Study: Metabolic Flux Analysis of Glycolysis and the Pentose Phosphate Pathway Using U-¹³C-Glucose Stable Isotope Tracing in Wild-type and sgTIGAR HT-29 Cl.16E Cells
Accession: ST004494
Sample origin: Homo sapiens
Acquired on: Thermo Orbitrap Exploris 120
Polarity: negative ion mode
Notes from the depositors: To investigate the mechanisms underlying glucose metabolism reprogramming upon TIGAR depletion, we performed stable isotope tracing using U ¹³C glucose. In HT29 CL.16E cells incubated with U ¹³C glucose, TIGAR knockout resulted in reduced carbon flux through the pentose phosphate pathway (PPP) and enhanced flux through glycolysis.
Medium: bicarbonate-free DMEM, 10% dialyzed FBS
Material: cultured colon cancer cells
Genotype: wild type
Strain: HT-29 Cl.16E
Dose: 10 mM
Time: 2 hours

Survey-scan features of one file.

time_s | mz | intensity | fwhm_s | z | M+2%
210 | 837.506 | 1.8e5 | 7 | - | -
210 | 178.859 | 1.7e5 | 2 | - | -
211 | 94.925 | 1.5e6 | 2 | - | -
211 | 145.062 | 3.4e5 | 3 | - | -
211 | 840.003 | 1.9e5 | 9 | 1 | -
211 | 166.835 | 5.7e5 | 3 | - | -
211 | 142.973 | 3.5e5 | 11 | - | -
211 | 195.976 | 2.8e5 | 8 | - | -
211 | 839.005 | 1.8e5 | 2 | - | -
211 | 117.019 | 1.3e6 | 1 | - | -
211 | 99.926 | 1.1e6 | 3 | - | -
211 | 134.866 | 8.3e5 | 9 | - | -
211 | 118.993 | 5.6e5 | 11 | - | -
211 | 105.019 | 3.9e5 | 10 | - | -
211 | 307.112 | 2.5e5 | 8 | - | -
212 | 130.889 | 1.8e6 | 2 | - | -
212 | 134.865 | 1.6e6 | 8 | - | -
212 | 112.986 | 1.3e6 | 4 | - | -
212 | 126.031 | 3.8e5 | 13 | - | -
212 | 839.337 | 2.0e5 | 2 | - | -
212 | 72.943 | 2.0e5 | 11 | - | -
212 | 944.012 | 1.9e5 | 9 | - | -
212 | 112.999 | 2.9e5 | 9 | - | -
213 | 117.019 | 1.4e6 | 1 | - | -
213 | 136.863 | 8.1e5 | 8 | - | -
213 | 168.989 | 5.7e5 | 5 | - | -
213 | 695.332 | 2.3e5 | 2 | - | -
213 | 138.860 | 1.8e5 | 7 | - | -
213 | 119.035 | 1.8e5 | 5 | - | -
213 | 980.678 | 1.8e5 | 2 | - | -
213 | 116.035 | 1.3e6 | 4 | - | -
213 | 99.926 | 1.1e6 | 3 | - | -
213 | 131.045 | 3.3e5 | 4 | - | -
213 | 111.020 | 2.4e5 | 14 | - | -
213 | 836.674 | 2.0e5 | 3 | - | -
213 | 162.839 | 1.6e6 | 5 | - | -
213 | 146.046 | 1.0e6 | 2 | - | -
213 | 192.034 | 3.3e5 | 3 | - | -
213 | 89.970 | 1.8e5 | 11 | - | -
213 | 112.986 | 1.4e6 | 1 | - | -
213 | 100.040 | 6.5e5 | 9 | 1 | -
213 | 132.049 | 4.6e5 | 10 | - | -
213 | 129.032 | 3.9e5 | 6 | - | -
213 | 131.035 | 3.0e5 | 9 | - | -
213 | 187.098 | 2.9e5 | 9 | - | -
213 | 87.973 | 2.5e5 | 11 | - | -
213 | 135.031 | 2.4e5 | 2 | - | -
213 | 223.955 | 2.1e5 | 4 | - | -
213 | 88.004 | 2.1e5 | 12 | - | -
213 | 158.082 | 1.9e5 | 8 | - | -
213 | 99.009 | 1.9e5 | 10 | - | -
213 | 223.057 | 1.8e5 | 2 | - | -
214 | 148.053 | 5.5e5 | 1 | - | -
214 | 133.052 | 4.0e5 | 8 | - | -
214 | 221.958 | 2.4e5 | 5 | - | -
214 | 73.030 | 8.4e5 | 7 | - | -
214 | 131.045 | 3.6e5 | 3 | - | -
214 | 187.072 | 1.9e5 | 7 | - | -
214 | 279.039 | 1.8e5 | 4 | - | -
214 | 145.051 | 2.4e5 | 8 | - | -
214 | 694.667 | 2.4e5 | 2 | - | -
214 | 785.002 | 2.2e5 | 2 | - | -
214 | 192.067 | 2.2e5 | 2 | - | -
214 | 98.025 | 7.3e5 | 4 | - | -
214 | 171.078 | 3.1e5 | 10 | - | -
214 | 268.801 | 2.7e5 | 4 | - | -
214 | 302.066 | 2.2e5 | 7 | - | -
214 | 119.026 | 2.1e5 | 2 | - | -
214 | 270.798 | 1.9e5 | 4 | - | -
215 | 96.970 | 8.0e5 | 5 | - | -
215 | 80.965 | 7.8e5 | 3 | - | -
215 | 84.045 | 5.7e5 | 4 | - | -
215 | 145.062 | 5.0e5 | 7 | - | -
215 | 203.067 | 3.7e5 | 5 | - | -
215 | 209.155 | 3.1e5 | 14 | - | -
215 | 159.041 | 2.8e5 | 3 | - | -
215 | 216.965 | 2.7e5 | 5 | - | -
215 | 481.977 | 2.7e5 | 7 | - | -
215 | 134.897 | 1.7e5 | 3 | - | -
215 | 92.034 | 1.8e6 | 8 | - | -
215 | 167.834 | 1.4e6 | 4 | - | -
215 | 220.093 | 1.4e6 | 2 | - | -
215 | 112.986 | 1.2e6 | 2 | - | -
215 | 135.895 | 9.6e5 | 5 | - | -
215 | 142.051 | 8.5e5 | 8 | - | -
215 | 75.009 | 5.1e5 | 5 | - | -
215 | 318.980 | 3.9e5 | 11 | - | -
215 | 217.083 | 2.6e5 | 2 | - | -
215 | 144.030 | 1.9e5 | 12 | - | -
215 | 148.864 | 1.8e5 | 5 | - | -
215 | 78.959 | 7.0e5 | 4 | - | -
215 | 104.035 | 5.0e5 | 3 | - | -
215 | 232.925 | 3.2e5 | 5 | - | -
215 | 197.958 | 2.7e5 | 5 | - | -
215 | 210.842 | 2.2e5 | 4 | - | -
215 | 118.023 | 1.8e5 | 2 | - | -
215 | 162.839 | 1.9e6 | 3 | - | -
215 | 155.911 | 1.8e6 | 1 | - | -
215 | 198.954 | 1.2e6 | 6 | - | -
215 | 211.073 | 3.6e5 | 8 | - | -
215 | 72.045 | 3.4e5 | 4 | - | -
215 | 108.029 | 2.8e5 | 7 | - | -
215 | 115.004 | 2.2e5 | 8 | - | -
215 | 154.947 | 2.0e5 | 6 | - | -
215 | 143.046 | 1.8e5 | 5 | - | -
215 | 121.030 | 1.7e5 | 12 | - | -
216 | 158.939 | 5.8e5 | 5 | - | -
216 | 180.067 | 4.1e5 | 8 | - | -
216 | 146.867 | 3.3e5 | 8 | - | -
216 | 277.931 | 3.1e5 | 3 | - | -
216 | 339.056 | 2.3e5 | 2 | - | -
216 | 120.032 | 2.2e5 | 6 | - | -
216 | 283.081 | 2.1e5 | 5 | - | -
216 | 286.772 | 2.1e5 | 2 | - | -
216 | 330.919 | 2.0e5 | 2 | - | -
216 | 116.918 | 1.9e5 | 7 | - | -
216 | 152.884 | 1.9e5 | 5 | - | -
216 | 130.051 | 5.1e5 | 12 | - | -
216 | 318.010 | 3.4e5 | 5 | - | -
216 | 378.149 | 2.0e5 | 4 | - | -
216 | 314.905 | 1.9e5 | 3 | - | -
216 | 322.114 | 1.9e5 | 4 | - | -
216 | 152.937 | 1.8e5 | 5 | - | -
216 | 157.908 | 1.9e6 | 2 | - | -
216 | 283.030 | 1.5e6 | 5 | 1 | -
216 | 319.006 | 1.5e6 | 4 | 1 | 37
216 | 132.886 | 1.3e6 | 7 | 1 | 18
216 | 135.895 | 1.3e6 | 2 | - | -
216 | 276.932 | 1.3e6 | 4 | - | -
216 | 88.040 | 7.1e5 | 9 | - | -
216 | 174.861 | 4.7e5 | 5 | - | -
216 | 258.921 | 4.3e5 | 4 | - | -
216 | 191.020 | 4.0e5 | 4 | - | -
216 | 372.129 | 3.8e5 | 2 | - | -
216 | 312.908 | 3.8e5 | 4 | - | -
216 | 133.014 | 3.3e5 | 7 | - | -
216 | 222.047 | 2.7e5 | 5 | - | -
216 | 208.935 | 2.0e5 | 3 | - | -
216 | 150.887 | 1.7e5 | 5 | - | -
217 | 108.902 | 1.4e6 | 1 | - | -
217 | 373.125 | 1.2e6 | 4 | 1 | -
217 | 182.930 | 9.3e5 | 1 | - | -
217 | 220.050 | 8.7e5 | 5 | - | -
217 | 84.951 | 8.2e5 | 8 | - | -
217 | 96.922 | 8.0e5 | 5 | - | -
217 | 288.054 | 5.9e5 | 4 | - | -
217 | 324.030 | 5.6e5 | 4 | - | -
217 | 367.105 | 4.2e5 | 4 | - | -
217 | 271.039 | 4.1e5 | 5 | - | -
217 | 282.033 | 3.8e5 | 4 | - | -
217 | 275.935 | 3.1e5 | 4 | - | -
217 | 265.019 | 3.0e5 | 4 | - | -
217 | 361.007 | 2.6e5 | 3 | - | -
217 | 166.835 | 1.8e6 | 4 | - | -
217 | 114.056 | 1.1e6 | 5 | - | -
217 | 379.145 | 8.3e5 | 5 | - | -
217 | 164.838 | 8.2e5 | 5 | - | -
217 | 367.027 | 4.3e5 | 4 | - | -
217 | 477.099 | 3.0e5 | 2 | - | -
217 | 243.062 | 2.7e5 | 9 | - | -
217 | 226.816 | 2.6e5 | 2 | - | -
217 | 284.775 | 2.4e5 | 3 | - | -
217 | 201.802 | 2.2e5 | 4 | - | -
217 | 298.752 | 2.1e5 | 2 | - | -
217 | 224.819 | 2.0e5 | 2 | - | -
217 | 275.054 | 2.0e5 | 5 | - | -
217 | 227.022 | 1.8e5 | 3 | - | -
217 | 137.892 | 5.2e5 | 5 | - | -
217 | 300.749 | 3.8e5 | 2 | - | -
217 | 169.831 | 2.6e5 | 4 | - | -
217 | 176.859 | 2.5e5 | 4 | - | -
217 | 239.077 | 2.0e5 | 5 | - | -
217 | 144.067 | 1.8e5 | 9 | - | -
217 | 166.837 | 1.2e6 | 4 | - | -
217 | 195.811 | 9.6e5 | 3 | - | -
217 | 168.832 | 8.4e5 | 4 | - | -
217 | 156.912 | 8.0e5 | 5 | - | -
217 | 132.900 | 7.7e5 | 4 | - | -
217 | 318.720 | 3.7e5 | 2 | - | -
217 | 598.476 | 2.6e5 | 2 | - | -
217 | 302.746 | 2.6e5 | 2 | - | -
217 | 244.787 | 2.5e5 | 2 | - | -
217 | 314.726 | 2.4e5 | 2 | - | -
217 | 542.515 | 2.4e5 | 2 | - | -
217 | 676.403 | 2.3e5 | 2 | - | -
217 | 746.341 | 2.1e5 | 1 | - | -
217 | 600.474 | 1.8e5 | 2 | - | -
218 | 194.906 | 1.7e6 | 2 | - | -
218 | 141.017 | 1.0e6 | 1 | - | -
218 | 180.860 | 7.6e5 | 5 | - | -
218 | 116.072 | 7.1e5 | 5 | - | -
218 | 177.860 | 5.8e5 | 4 | - | -
218 | 316.723 | 5.6e5 | 2 | - | -
218 | 178.859 | 5.1e5 | 5 | - | -
218 | 323.107 | 3.9e5 | 2 | - | -
218 | 242.790 | 3.7e5 | 2 | - | -
218 | 688.383 | 3.4e5 | 2 | - | -
218 | 614.450 | 3.0e5 | 1 | - | -
218 | 195.906 | 2.7e5 | 2 | - | -
218 | 540.518 | 2.6e5 | 2 | - | -
218 | 240.793 | 2.4e5 | 2 | - | -
218 | 970.137 | 2.2e5 | 1 | - | -
218 | 672.409 | 2.1e5 | 2 | - | -
218 | 554.494 | 2.1e5 | 1 | - | -
218 | 632.422 | 2.1e5 | 2 | - | -
218 | 674.406 | 2.1e5 | 2 | - | -
218 | 98.949 | 2.1e5 | 2 | - | -
218 | 172.830 | 2.0e5 | 2 | - | -
218 | 954.161 | 2.0e5 | 1 | - | -
218 | 180.856 | 1.9e5 | 4 | - | -
218 | 958.157 | 1.9e5 | 1 | - | -
218 | 618.445 | 1.8e5 | 2 | - | -
218 | 285.001 | 1.8e5 | 2 | - | -
218 | 464.588 | 1.8e5 | 2 | - | -
218 | 197.808 | 1.4e6 | 4 | 1 | 61
218 | 156.991 | 5.9e5 | 1 | - | -
218 | 134.047 | 5.3e5 | 5 | 1 | -
218 | 256.767 | 4.3e5 | 2 | - | -
218 | 119.947 | 4.0e5 | 1 | - | -
218 | 200.806 | 4.0e5 | 2 | - | -
218 | 260.761 | 3.1e5 | 2 | - | -
218 | 330.700 | 2.8e5 | 2 | - | -
218 | 972.133 | 2.8e5 | 2 | - | -
218 | 556.492 | 2.5e5 | 2 | - | -
218 | 482.559 | 2.5e5 | 2 | - | -
218 | 692.377 | 2.5e5 | 2 | - | -
218 | 986.109 | 2.5e5 | 1 | - | -
218 | 538.520 | 2.5e5 | 1 | - | -
218 | 480.562 | 2.4e5 | 1 | - | -
218 | 173.057 | 2.4e5 | 2 | - | -
218 | 990.104 | 2.4e5 | 1 | - | -
218 | 706.354 | 2.3e5 | 2 | - | -
218 | 616.448 | 2.2e5 | 2 | - | -
218 | 630.424 | 2.2e5 | 2 | - | -
218 | 1002.084 | 2.1e5 | 1 | - | -
218 | 686.386 | 2.0e5 | 1 | - | -
218 | 704.357 | 1.9e5 | 1 | - | -
218 | 708.352 | 1.9e5 | 1 | - | -
218 | 974.131 | 1.9e5 | 2 | - | -
218 | 558.489 | 1.8e5 | 2 | - | -
218 | 466.585 | 1.8e5 | 2 | - | -
218 | 764.312 | 1.7e5 | 1 | - | -
218 | 110.899 | 1.7e6 | 2 | - | -
218 | 209.949 | 1.6e6 | 1 | - | -
218 | 112.922 | 9.5e5 | 6 | - | -
218 | 116.929 | 8.9e5 | 4 | - | -
218 | 153.869 | 8.9e5 | 3 | - | -
218 | 258.764 | 6.5e5 | 2 | - | -
218 | 168.989 | 6.3e5 | 8 | - | -
218 | 332.697 | 5.7e5 | 2 | - | -
218 | 155.866 | 5.6e5 | 3 | - | -
218 | 255.822 | 5.3e5 | 1 | - | -
218 | 283.264 | 4.5e5 | 32 | - | -
218 | 219.845 | 4.3e5 | 1 | - | -
218 | 334.694 | 3.8e5 | 2 | - | -
218 | 221.842 | 3.4e5 | 1 | - | -
218 | 257.819 | 3.3e5 | 1 | - | -
218 | 179.860 | 3.2e5 | 4 | - | -
218 | 690.380 | 3.1e5 | 2 | - | -
218 | 170.833 | 3.0e5 | 2 | - | -
218 | 177.903 | 3.0e5 | 1 | - | -
218 | 988.107 | 3.0e5 | 2 | - | -
218 | 336.691 | 2.3e5 | 2 | - | -
218 | 259.816 | 1.9e5 | 1 | - | -
218 | 1004.081 | 1.8e5 | 1 | - | -
218 | 484.556 | 1.8e5 | 1 | - | -
218 | 147.045 | 1.8e5 | 6 | - | -
218 | 168.836 | 1.8e5 | 4 | - | -
218 | 130.087 | 1.0e6 | 7 | - | -
218 | 164.072 | 8.8e5 | 9 | - | -
218 | 255.233 | 8.3e5 | 31 | - | -
218 | 112.896 | 3.1e5 | 3 | - | -
218 | 1006.078 | 2.3e5 | 1 | - | -
218 | 135.921 | 2.0e5 | 2 | - | -
219 | 75.009 | 1.7e6 | 1 | - | -
219 | 112.986 | 1.7e6 | 2 | - | -
219 | 179.056 | 1.5e6 | 6 | 1 | -
219 | 185.076 | 1.5e6 | 1 | - | -
219 | 373.125 | 1.5e6 | 1 | - | -
219 | 379.146 | 1.0e6 | 1 | - | -
219 | 102.020 | 9.7e5 | 9 | - | -
219 | 118.051 | 8.0e5 | 8 | - | -
219 | 367.105 | 5.6e5 | 1 | - | -
219 | 85.004 | 5.4e5 | 8 | - | -
219 | 116.063 | 2.6e5 | 8 | - | -
219 | 83.025 | 2.2e5 | 5 | - | -
219 | 74.024 | 1.6e6 | 2 | - | -
219 | 71.014 | 9.2e5 | 2 | - | -
219 | 113.024 | 8.0e5 | 1 | - | -
219 | 105.038 | 7.6e5 | 9 | - | -
219 | 101.024 | 6.3e5 | 6 | - | -
219 | 123.048 | 6.3e5 | 5 | - | -
219 | 134.047 | 5.5e5 | 26 | - | -
219 | 85.029 | 5.0e5 | 2 | - | -
219 | 119.035 | 4.9e5 | 2 | - | -
219 | 158.989 | 4.8e5 | 1 | - | -
219 | 161.046 | 3.6e5 | 5 | - | -
219 | 167.066 | 3.4e5 | 2 | - | -
219 | 87.009 | 3.0e5 | 9 | - | -
219 | 90.028 | 2.8e5 | 10 | - | -
219 | 160.062 | 2.2e5 | 2 | - | -
219 | 90.019 | 2.1e5 | 2 | - | -
219 | 76.040 | 2.1e5 | 2 | - | -
219 | 149.055 | 2.1e5 | 2 | - | -
219 | 119.017 | 2.0e5 | 2 | - | -
219 | 143.035 | 1.9e5 | 2 | - | -
219 | 114.056 | 1.3e6 | 3 | - | -
219 | 110.899 | 1.1e6 | 4 | - | -
219 | 116.972 | 7.6e5 | 2 | - | -
219 | 134.943 | 7.5e5 | 1 | - | -
219 | 118.970 | 2.7e5 | 4 | - | -
219 | 114.920 | 2.6e5 | 8 | - | -
219 | 266.089 | 1.9e5 | 15 | - | -
219 | 221.031 | 1.9e5 | 1 | - | -
220 | 201.025 | 1.0e6 | 8 | - | -
220 | 114.921 | 3.7e5 | 9 | - | -
220 | 281.249 | 3.6e5 | 14 | - | -
220 | 304.856 | 4.3e5 | 5 | - | -
220 | 312.927 | 4.4e5 | 4 | - | -
220 | 402.833 | 3.8e5 | 3 | - | -
220 | 410.903 | 3.1e5 | 5 | - | -
220 | 404.830 | 3.0e5 | 4 | - | -
220 | 600.784 | 2.8e5 | 4 | - | -
220 | 502.807 | 2.2e5 | 3 | - | -
220 | 664.764 | 2.1e5 | 11 | - | -
220 | 662.767 | 2.6e5 | 10 | - | -
220 | 500.810 | 2.5e5 | 3 | - | -
220 | 698.761 | 2.4e5 | 6 | - | -
220 | 894.715 | 2.3e5 | 4 | - | -
220 | 608.855 | 2.1e5 | 5 | - | -
220 | 314.924 | 1.8e5 | 5 | - | -
221 | 598.787 | 3.2e5 | 4 | - | -
221 | 306.853 | 3.2e5 | 5 | - | -
221 | 796.738 | 3.2e5 | 4 | 1 | 41
221 | 794.741 | 3.0e5 | 2 | - | -
221 | 858.720 | 2.7e5 | 7 | - | -
221 | 762.741 | 2.3e5 | 12 | - | -
221 | 412.901 | 2.2e5 | 3 | - | -
221 | 102.056 | 2.0e5 | 9 | - | -
221 | 564.790 | 1.9e5 | 2 | - | -
221 | 958.695 | 1.9e5 | 4 | - | -
221 | 238.994 | 1.3e6 | 2 | - | -
221 | 116.973 | 5.6e5 | 6 | - | -
221 | 860.718 | 3.1e5 | 5 | - | -
221 | 696.764 | 2.6e5 | 5 | - | -
221 | 802.812 | 2.0e5 | 6 | - | -
221 | 332.896 | 3.7e5 | 5 | - | -
221 | 508.880 | 2.5e5 | 3 | - | -
221 | 918.760 | 7.2e5 | 5 | 1 | -
221 | 430.873 | 3.9e5 | 5 | - | -
221 | 120.032 | 2.8e5 | 12 | - | -
221 | 606.859 | 2.4e5 | 5 | - | -
221 | 956.697 | 2.2e5 | 3 | - | -
221 | 551.874 | 1.8e5 | 4 | - | -
222 | 818.786 | 1.2e6 | 4 | - | -
222 | 142.051 | 4.2e5 | 2 | - | -
222 | 822.781 | 3.7e5 | 5 | 1 | 34
222 | 528.850 | 3.2e5 | 4 | - | -
222 | 623.835 | 2.8e5 | 4 | - | -
222 | 760.744 | 2.7e5 | 4 | - | -
222 | 704.834 | 2.6e5 | 3 | - | -
222 | 892.718 | 2.2e5 | 3 | - | -
222 | 723.810 | 2.0e5 | 5 | - | -
222 | 352.929 | 1.9e5 | 2 | - | -
222 | 820.783 | 1.3e6 | 4 | - | -
222 | 625.832 | 1.9e5 | 5 | - | -
222 | 232.921 | 5.0e5 | 5 | - | -
222 | 88.040 | 4.7e5 | 2 | - | -
222 | 626.827 | 4.1e5 | 4 | - | -
222 | 724.804 | 3.9e5 | 5 | - | -
222 | 203.082 | 2.8e5 | 6 | - | -
222 | 240.992 | 2.4e5 | 2 | - | -
223 | 524.854 | 1.9e6 | 5 | 1 | -
223 | 549.902 | 1.7e6 | 4 | - | -
223 | 428.875 | 1.6e6 | 5 | 1 | -
223 | 720.808 | 1.3e6 | 5 | - | -
223 | 230.923 | 1.2e6 | 5 | - | -
223 | 722.806 | 1.1e6 | 5 | - | -
223 | 846.826 | 6.8e5 | 3 | 1 | -
223 | 1014.739 | 3.3e5 | 4 | - | -
223 | 1016.737 | 3.3e5 | 5 | 1 | 49
223 | 299.002 | 2.9e5 | 13 | - | -
223 | 203.087 | 1.0e6 | 5 | - | -
223 | 338.929 | 2.8e5 | 5 | - | -
223 | 436.906 | 2.8e5 | 4 | - | -
223 | 920.759 | 2.7e5 | 5 | - | -
223 | 821.786 | 2.2e5 | 4 | - | -
223 | 335.930 | 1.9e5 | 2 | - | -
223 | 101.061 | 1.7e5 | 8 | - | -
223 | 202.079 | 1.8e6 | 5 | - | -
223 | 622.831 | 1.8e6 | 5 | - | -
223 | 624.829 | 1.4e6 | 5 | - | -
223 | 588.834 | 8.5e5 | 5 | - | -
223 | 748.849 | 7.5e5 | 4 | 1 | 19
223 | 1038.783 | 7.2e5 | 3 | 1 | 59
223 | 916.762 | 6.7e5 | 5 | - | -
223 | 944.803 | 4.2e5 | 3 | - | -
223 | 819.788 | 2.1e5 | 4 | - | -
223 | 883.768 | 1.9e5 | 6 | - | -
223 | 940.807 | 1.7e6 | 4 | 1 | 67
